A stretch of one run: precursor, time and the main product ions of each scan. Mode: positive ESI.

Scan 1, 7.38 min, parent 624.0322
622.030:100 540.006:12 477.988:6 558.018:6 475.997:4

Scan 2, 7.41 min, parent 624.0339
622.029:100 540.006:17 475.993:6 558.017:6 393.975:5 477.990:4

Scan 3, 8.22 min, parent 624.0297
622.030:100 540.005:14 477.987:5 558.014:4

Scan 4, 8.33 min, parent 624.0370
622.030:100 540.007:11 477.988:8 558.019:7 475.996:6 393.973:5 541.004:4

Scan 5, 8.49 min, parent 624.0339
622.028:100 540.008:12 558.013:5 393.968:5 477.988:5

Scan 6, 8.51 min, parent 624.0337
622.029:100 540.004:21 393.973:5 477.991:5 475.994:5 558.014:4

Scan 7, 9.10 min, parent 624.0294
622.028:100 540.006:13 477.990:6 558.015:5

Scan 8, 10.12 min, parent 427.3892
324.327:100 325.325:20 108.952:13 177.055:12 285.873:12 286.815:11 308.677:11 160.988:11 224.096:11 294.934:11 419.180:11 192.061:11 169.028:11 203.136:11 327.235:10 276.144:10 313.220:10 316.800:10 95.088:10 133.075:10 249.029:10 349.123:10 373.866:10 350.085:10 257.105:10 274.857:9 275.072:9 343.194:9 158.960:9 248.944:9 159.976:9 225.085:9 425.269:9 131.933:9 141.957:9 186.108:9

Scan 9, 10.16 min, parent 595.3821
595.383:100 327.224:10 301.141:9 311.916:7 199.100:7 384.853:6 437.902:6 201.072:5 170.087:5 313.371:5 343.218:5 375.190:5 305.133:5 313.203:5 496.768:5 197.982:5 357.872:5 435.020:5 215.136:5 276.911:5 114.062:5 200.108:5 341.234:5 433.036:5 192.050:5 299.985:5 379.991:5 380.812:5 302.144:4 332.820:4 370.836:4 517.271:4 97.062:4 446.932:4 342.091:4 475.977:4

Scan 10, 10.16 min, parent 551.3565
551.355:100 327.233:17 341.211:10 187.796:10 225.044:10 239.047:10 257.115:10 301.143:10 416.061:10 187.002:10 359.234:10 401.346:9 219.146:9 256.911:9 275.963:9 321.047:9 265.873:9 355.267:9 489.300:9 265.128:9 295.013:8 239.120:8 257.252:8 362.769:8 456.238:8 495.170:8 110.069:8 393.027:8 293.905:8 380.754:8 434.887:8 221.962:8 156.892:7 245.974:7 266.185:7 410.174:7

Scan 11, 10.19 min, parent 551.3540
551.357:100 327.233:7 408.951:7 391.271:6 293.227:6 366.782:6 331.085:6 415.222:5 373.985:5 442.042:5 161.014:5 236.136:5 382.292:5 171.066:5 258.257:5 231.102:5 301.138:5 546.836:5 281.185:5 315.190:5 145.010:5 177.018:5 257.070:5 326.214:5 411.250:5 158.967:5 208.010:5 155.064:5 156.078:5 203.037:5 267.019:5 248.098:5 325.883:5 127.032:4 173.068:4 214.114:4

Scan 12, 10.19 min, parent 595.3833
595.381:100 321.225:16 260.905:16 540.819:15 326.217:14 297.072:14 315.226:14 552.110:14 301.144:14 492.343:14 427.018:13 158.968:13 238.960:13 387.200:13 413.890:13 329.121:12 208.044:12 317.243:12 164.083:12 325.263:12 360.229:12 461.206:12 184.110:12 295.194:12 327.191:12 515.085:12 313.207:11 493.097:11 227.142:11 375.174:11 561.849:11 171.980:11 337.829:11 471.953:11 319.229:11 332.088:11

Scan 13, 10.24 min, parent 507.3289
507.329:100 110.035:7 169.973:7 181.163:7 287.138:7 505.421:7 436.243:6 271.172:6 361.966:6 395.228:6 145.070:6 155.072:6 171.058:6 381.196:6 425.150:6 275.131:6 292.050:6 257.248:6 339.205:6 126.068:6 309.100:6 371.912:6 497.250:6 350.930:6 402.233:6 220.124:5 211.999:5 126.131:5 393.799:5 404.825:5 421.216:5 243.188:5 248.963:5 244.119:5 483.945:5 491.416:5

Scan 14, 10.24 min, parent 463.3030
463.302:100 156.077:11 222.004:9 345.241:8 186.078:8 314.967:8 159.991:8 300.146:8 251.185:8 253.073:8 273.133:8 249.892:7 332.059:7 385.149:7 131.010:7 170.033:7 337.091:7 199.096:7 237.007:7 304.962:7 345.285:7 109.103:7 387.939:7 247.942:7 250.968:7 376.094:7 243.123:7 250.150:7 341.095:7 222.143:7 322.269:7 341.209:7 185.014:6 192.938:6 317.094:6 347.224:6

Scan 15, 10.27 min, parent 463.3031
463.303:100 228.240:13 337.163:11 425.167:11 245.012:11 139.078:10 339.207:10 419.131:10 194.937:10 213.074:10 351.981:10 141.961:9 166.947:9 221.158:9 268.166:9 335.138:9 359.257:9 328.247:9 361.219:9 309.208:9 154.009:9 111.036:8 170.118:8 223.068:8 383.034:8 341.250:8 124.988:8 156.068:8 257.146:8 274.107:8 122.063:8 311.158:8 341.856:8 323.223:7 136.932:7 187.080:7

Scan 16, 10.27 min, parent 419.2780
419.272:100 339.218:16 185.049:13 321.216:12 175.004:12 149.137:12 98.971:11 201.020:11 404.409:11 372.944:11 325.220:10 163.074:10 109.049:10 147.042:10 342.911:10 354.971:10 221.033:10 326.052:9 352.877:9 207.065:9 334.167:9 191.109:9 159.007:9 174.875:9 254.165:9 256.197:9 316.175:9 107.047:8 153.135:8 291.901:8 257.861:8 97.996:8 155.991:8 257.150:8 261.995:8 269.010:8

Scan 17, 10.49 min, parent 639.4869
357.229:100 339.220:100 639.485:49 321.208:38 375.241:30 327.227:24 340.221:21 358.239:14 322.216:12 343.210:10 376.244:10 369.864:10 337.213:9 625.469:9 328.223:9 199.021:9 219.219:8 337.182:8 212.004:8 314.879:8 403.183:8 211.258:7 330.723:7 338.216:7 602.449:7 562.626:7 594.348:7 281.188:7 337.096:7 306.965:6 251.084:6 353.141:6 636.388:6 323.266:6 355.090:6 355.218:6

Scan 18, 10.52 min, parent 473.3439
473.343:100 327.225:14 339.220:8 209.975:7 184.947:7 412.375:7 411.286:7 142.012:6 267.057:6 353.022:6 361.211:6 317.994:6 331.132:6 363.223:6 389.217:6 431.882:6 223.966:6 267.955:6 320.359:6 364.672:6 160.009:6 447.201:6 158.962:6 375.236:6 254.105:6 397.177:6 127.003:5 268.114:5 301.137:5 335.239:5 143.085:5 338.165:5 384.755:5 387.239:5 196.937:5 298.028:5

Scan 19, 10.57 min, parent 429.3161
429.316:100 355.218:20 140.910:13 287.277:12 298.870:12 97.099:11 159.979:11 321.212:11 307.167:11 331.215:11 339.215:10 159.996:10 346.193:10 387.666:10 120.854:10 327.075:10 333.952:10 187.156:10 148.090:10 301.142:9 198.025:9 299.090:9 267.132:9 425.179:9 339.101:9 367.906:9 215.174:9 308.168:9 327.229:9 346.890:9 145.048:8 213.945:8 354.802:8 365.219:8 205.985:8 229.190:8

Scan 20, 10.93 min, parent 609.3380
609.340:100 327.231:7 355.221:4 328.239:4 315.228:4 311.263:4 136.932:3 335.807:3 355.060:3 549.413:3 302.154:3 373.239:3 356.226:3 370.093:3 583.049:3 319.207:3 268.961:3 315.885:3 437.676:3 545.734:3 142.933:3 512.061:3 273.248:3 291.117:3 305.181:3 370.131:3 464.755:3 476.020:3 498.051:3 180.893:3 302.855:3 305.243:3 325.302:3 498.115:3 547.886:3 294.968:2

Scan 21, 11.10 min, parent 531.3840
531.386:100 328.829:9 265.941:8 252.991:8 324.861:7 165.019:7 399.138:7 213.980:7 389.939:7 517.478:7 473.409:7 204.976:6 328.025:6 528.163:6 296.196:6 329.828:6 131.004:6 462.150:6 156.991:6 329.200:6 470.149:6 470.567:6 138.133:6 247.216:6 292.927:6 378.040:6 200.899:6 246.024:6 286.869:6 305.827:6 159.115:5 248.891:5 236.160:5 357.231:5 161.044:5 245.226:5

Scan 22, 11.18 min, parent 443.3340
443.332:100 323.265:15 341.237:13 255.815:9 331.298:8 331.110:8 359.238:8 226.118:8 345.197:8 200.994:8 112.999:8 135.085:8 272.834:8 168.035:7 331.186:7 133.964:7 359.814:7 293.034:7 295.187:7 178.046:7 183.008:7 141.953:7 352.944:7 125.097:7 179.066:7 423.267:7 302.178:6 95.086:6 305.247:6 308.946:6 386.188:6 225.124:6 254.102:6 339.207:6 149.132:6 171.074:6

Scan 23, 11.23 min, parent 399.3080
399.307:100 241.301:7 379.309:7 116.972:7 184.004:6 263.890:6 255.078:6 397.349:6 355.195:5 203.045:5 174.996:5 145.015:5 299.193:5 318.895:5 321.071:5 137.167:5 169.119:5 193.120:5 194.005:5 309.957:5 327.986:5 219.988:5 115.966:5 152.025:5 273.147:5 70.899:5 328.879:5 317.210:4 375.948:4 160.984:4 381.235:4 171.115:4 279.936:4 339.826:4 373.958:4 356.193:4

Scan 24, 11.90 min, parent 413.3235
413.323:100 388.277:15 394.269:14 123.107:12 127.990:11 109.064:10 223.108:10 244.213:9 367.776:9 250.824:9 214.993:9 371.886:8 404.294:8 411.297:8 204.081:8 313.199:8 109.099:8 272.172:8 370.272:8 203.094:8 251.063:8 159.992:8 283.131:8 301.135:8 130.913:8 159.002:8 170.041:8 393.381:8 116.989:7 127.955:7 107.049:7 287.189:7 373.255:7 151.022:7 242.746:7 342.239:7

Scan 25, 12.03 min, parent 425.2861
425.289:100 341.236:10 191.181:7 301.147:7 176.987:7 189.003:6 171.000:6 157.023:6 272.857:5 197.046:5 135.119:5 141.961:5 223.080:5 173.006:5 360.822:5 188.011:5 108.964:4 132.993:4 313.146:4 158.964:4 295.207:4 113.969:4 212.051:4 377.217:4 140.995:4 160.973:4 199.001:4 230.054:4 364.968:4 171.037:4 186.978:4 257.086:4 115.960:4 159.996:4 249.111:4 385.801:4

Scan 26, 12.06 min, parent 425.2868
425.286:100 181.052:25 174.992:19 179.007:17 359.223:17 176.990:16 90.908:16 137.135:15 185.006:14 337.173:14 227.112:13 325.654:13 343.718:13 128.964:13 185.201:13 201.017:13 213.042:13 287.199:13 301.140:13 342.146:13 358.123:13 158.992:12 387.227:12 247.082:12 135.108:12 182.100:12 215.022:12 377.213:12 98.973:12 122.107:12 172.079:12 221.125:12 242.962:12 115.962:11 165.015:11 218.887:11

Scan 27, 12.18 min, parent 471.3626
471.365:100 327.244:15 386.148:14 238.936:12 123.119:11 187.028:11 240.857:11 131.090:10 201.048:10 167.078:10 295.143:10 309.862:10 469.372:10 468.887:10 271.241:10 194.960:9 266.122:9 187.976:9 333.008:9 209.143:9 162.903:9 391.749:9 167.950:8 249.179:8 173.993:8 225.172:8 310.163:8 161.974:8 204.151:8 333.270:8 361.188:8 140.071:8 220.000:8 343.025:8 374.238:8 402.305:8

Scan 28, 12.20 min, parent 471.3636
471.365:100 409.674:15 123.111:12 240.182:12 257.921:11 203.040:11 174.972:11 339.189:11 204.940:10 469.379:10 177.985:10 191.180:10 184.884:9 309.016:9 332.232:9 388.801:9 396.355:9 223.101:9 330.214:9 187.001:9 322.126:9 381.111:9 363.227:8 409.956:8 203.105:8 297.116:8 321.131:8 287.179:8 302.081:8 308.178:8 173.042:8 223.175:8 359.256:8 187.153:7 327.226:7 270.940:7

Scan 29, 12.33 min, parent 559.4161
559.416:100 271.923:12 331.219:11 226.875:10 477.253:10 291.249:9 310.149:9 132.093:9 243.095:9 210.927:8 213.164:8 469.684:8 135.087:8 202.115:8 301.210:8 270.312:8 378.272:8 416.068:8 251.964:8 514.394:8 306.290:8 391.208:8 206.085:8 541.216:8 289.951:7 324.227:7 377.047:7 446.046:7 282.218:7 409.176:7 452.048:7 203.031:7 445.102:7 136.914:7 184.888:7 447.710:7

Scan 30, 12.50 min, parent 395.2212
174.990:100 189.007:56 173.010:53 170.994:51 331.178:38 158.995:37 199.001:36 186.978:33 176.989:33 199.026:33 116.975:31 191.008:28 313.171:27 142.999:27 167.035:26 350.194:25 153.022:25 184.983:25 140.001:24 172.003:23 185.012:23 162.970:22 140.986:22 187.005:22 145.016:21 173.049:21 351.183:21 207.078:21 181.055:20 201.019:19 117.960:19 126.969:19 168.036:18 379.311:18 160.004:18 152.996:17

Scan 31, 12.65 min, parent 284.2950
284.297:100 192.874:19 202.873:19 220.869:17 215.884:16 235.891:14 282.227:14 269.236:14 139.109:13 157.102:13 161.130:13 207.173:13 147.078:13 134.094:12 191.180:12 184.010:12 238.886:12 102.092:12 117.071:12 201.128:12 203.867:11 173.139:11 187.143:11 207.896:11 167.132:11 95.082:11 217.879:11 215.151:11 226.836:11 176.875:10 200.877:10 147.119:10 139.909:10 172.084:10 174.071:10 197.132:10

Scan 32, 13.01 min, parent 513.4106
513.411:100 283.260:16 184.887:14 371.188:11 295.023:11 323.776:11 137.097:11 511.467:9 286.971:9 273.110:9 345.086:9 370.177:8 380.963:8 411.814:8 301.139:8 333.858:8 222.935:8 158.962:7 432.763:7 163.971:7 200.856:7 256.262:7 373.234:7 191.987:7 285.329:7 287.169:7 205.104:7 469.382:7 207.030:7 181.104:7 471.395:7 490.263:7 257.235:7 147.011:6 392.845:6 229.235:6

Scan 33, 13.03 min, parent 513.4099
513.413:100 256.256:26 274.966:11 389.327:11 226.986:10 135.089:10 139.050:10 396.996:10 284.913:10 342.267:10 171.118:10 194.942:10 415.063:10 511.401:10 265.160:10 283.187:10 191.082:9 471.404:9 315.182:9 399.194:9 164.929:9 311.214:8 166.947:8 221.125:8 290.825:8 386.176:8 273.022:8 304.834:8 403.846:8 440.321:8 495.390:8 200.862:8 377.201:8 465.355:8 510.407:8 117.019:8

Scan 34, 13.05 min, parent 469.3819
469.383:100 287.182:14 104.969:14 467.209:10 149.134:9 286.162:9 230.986:9 122.068:9 390.056:9 462.153:8 170.998:8 467.357:8 185.894:8 301.162:8 311.203:8 320.000:8 384.225:8 393.392:8 467.559:8 109.099:7 309.166:7 255.062:7 140.064:7 148.989:7 189.018:7 223.104:7 438.700:7 168.040:7 139.994:6 212.048:6 442.271:6 185.057:6 431.291:6 361.240:6 413.368:6 308.796:6

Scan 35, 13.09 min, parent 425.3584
425.358:100 343.185:20 183.044:19 359.192:18 189.007:17 176.984:16 342.201:15 170.992:14 367.147:14 145.015:14 157.010:14 199.020:13 337.171:13 409.357:13 148.973:13 176.154:13 223.003:12 116.984:12 285.114:12 350.178:12 130.002:12 107.090:12 237.105:12 155.009:12 156.979:12 162.995:12 175.106:11 181.046:11 186.979:11 199.071:11 268.096:11 217.015:11 159.003:11 174.991:11 177.007:11 231.125:11

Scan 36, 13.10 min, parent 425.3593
425.359:100 174.991:19 160.988:18 189.011:17 359.209:13 153.025:12 167.033:12 191.004:10 344.200:10 181.050:9 423.353:9 172.992:8 143.016:8 156.014:8 98.979:8 128.953:8 140.072:8 253.070:8 186.890:7 192.179:7 75.935:7 135.119:7 179.010:7 305.198:7 175.996:7 199.043:7 387.196:7 140.998:7 171.050:7 185.009:7 195.052:7 219.143:7 275.098:7 184.029:6 237.114:6 135.927:6

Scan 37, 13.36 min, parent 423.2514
158.993:100 173.011:80 185.009:75 174.989:65 172.994:46 421.230:44 152.996:43 160.988:41 170.994:38 98.961:37 377.225:36 173.033:36 203.019:35 341.203:35 198.999:34 186.978:32 189.010:30 167.036:29 395.228:29 177.009:28 119.966:28 165.015:28 169.007:28 199.028:27 181.052:26 190.999:26 254.067:26 200.998:26 184.986:24 203.043:24 146.019:23 169.050:23 213.016:23 235.091:23 145.013:23 179.003:23

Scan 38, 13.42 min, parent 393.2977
393.298:100 281.170:15 149.025:10 134.094:5 189.003:4 313.170:4 367.200:4 282.174:3 349.195:3 377.136:3 159.035:3 131.004:3 195.079:3 123.122:3 120.080:3 181.053:3 167.039:3 185.036:3 186.969:3 206.119:3 314.170:3 177.137:3 275.279:3 283.179:3 249.092:3 169.044:3 185.011:3 303.226:3 311.677:3 109.101:2 187.028:2 212.120:2 251.904:2 293.121:2 305.056:2 385.414:2

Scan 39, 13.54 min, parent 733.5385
733.542:100 663.467:8 263.132:7 178.115:7 731.576:7 343.202:7 121.103:7 198.231:7 255.155:6 431.197:6 731.483:6 329.238:6 644.603:6 565.123:6 427.071:6 419.163:5 500.207:5 630.365:5 546.422:5 696.624:5 716.687:5 342.760:5 439.200:5 691.560:5 459.146:5 255.062:5 285.145:5 371.222:5 452.191:5 461.355:4 348.306:4 393.298:4 445.349:4 499.518:4 330.254:4 401.102:4

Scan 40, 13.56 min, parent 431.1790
431.178:100 416.161:10 428.384:7 415.136:5 176.988:5 327.217:5 238.896:5 109.107:4 173.008:4 233.079:4 385.348:4 417.165:4 165.108:4 415.314:4 235.159:4 268.948:4 267.220:4 219.060:4 411.096:4 210.989:4 429.310:4 133.932:4 194.992:4 164.083:4 274.175:4 291.127:4 202.773:3 209.152:3 140.003:3 229.015:3 233.048:3 383.863:3 124.085:3 227.016:3 373.278:3 311.151:3

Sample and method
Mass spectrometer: maXis
This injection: a blank or control run
Material: stool
Method: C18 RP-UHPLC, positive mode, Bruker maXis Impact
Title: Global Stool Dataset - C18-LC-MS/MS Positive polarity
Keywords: Stool
MassIVE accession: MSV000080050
